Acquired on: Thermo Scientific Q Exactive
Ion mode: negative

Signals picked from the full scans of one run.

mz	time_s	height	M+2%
271.119	87	4.6e4	-
155.046	87	3.8e4	-
167.834	87	2.3e5	-
153.871	87	1.3e5	-
152.884	87	1.3e5	-
138.890	87	1.2e5	-
180.859	87	9.6e4	-
208.934	87	8.3e4	-
170.829	87	7.4e4	-
234.802	87	6.4e4	-
347.153	87	6.0e4	-
178.859	87	5.9e4	-
162.773	87	5.7e4	-
329.922	87	5.3e4	-
226.996	87	5.3e4	-
319.140	87	5.1e4	-
236.799	87	4.8e4	-
331.919	87	4.7e4	-
250.048	87	4.7e4	-
864.574	87	4.6e4	-
201.040	87	4.4e4	-
158.847	88	3.7e5	-
227.023	88	1.5e5	-
192.049	88	1.3e5	-
130.957	88	1.1e5	-
154.934	88	8.5e4	-
199.896	88	8.2e4	-
276.978	88	8.0e4	-
428.186	88	7.4e4	-
319.056	88	7.3e4	-
319.176	88	6.9e4	-
178.978	88	4.1e4	-
168.030	88	4.1e4	-
153.092	88	4.0e4	-
214.988	89	8.8e4	-
173.004	89	7.8e4	-
148.864	89	6.6e4	-
149.061	89	5.4e4	-
177.845	89	5.0e4	-
127.874	89	4.5e4	-
130.996	89	3.2e5	-
248.973	89	8.6e4	-
131.890	89	7.0e4	-
139.020	89	3.5e4	-
152.937	90	1.0e5	-
132.993	90	5.2e4	-
180.030	90	3.7e4	-
282.985	90	3.6e4	-
330.919	90	1.8e5	-
170.911	90	8.9e4	-
332.916	90	7.5e4	-
154.881	90	4.6e4	-
117.976	90	3.5e4	-
143.915	90	3.3e4	-
215.129	90	3.2e4	-
168.914	91	1.2e5	-
251.945	91	6.1e4	-
156.998	91	5.1e4	-
253.942	91	3.4e4	-
99.009	92	1.1e5	-
258.921	92	7.4e4	-
816.531	92	5.4e4	-
252.941	92	2.3e5	-
276.931	92	5.8e4	-
356.915	92	3.5e4	-
368.247	92	3.3e4	-
140.964	93	2.8e5	-
146.867	93	1.9e5	-
195.724	93	6.5e4	-
132.946	93	5.3e4	-
253.217	93	4.3e4	-
134.845	93	4.2e4	-
192.958	93	3.5e5	-
132.886	93	2.2e5	-
144.870	93	2.0e5	-
84.951	93	5.6e4	-
138.056	93	4.4e4	-
194.906	94	8.9e4	-
275.045	94	8.4e4	-
169.017	94	6.3e4	-
234.931	94	5.2e4	-
95.952	94	3.8e4	-
254.938	94	1.0e5	-
112.972	94	4.4e4	-
250.027	94	3.7e4	-
199.954	97	6.4e4	-
212.970	98	4.4e4	-
242.961	99	3.8e4	-
129.006	99	6.4e4	-
141.071	101	1.5e5	-
231.077	103	8.9e4	-
278.938	104	4.2e4	-
106.041	106	1.3e5	-
140.964	106	8.8e4	-
271.835	107	3.6e4	-
219.845	108	1.2e5	-
301.826	108	3.3e4	-
269.838	108	3.3e4	-
221.842	109	7.6e4	-
197.973	110	6.0e4	-
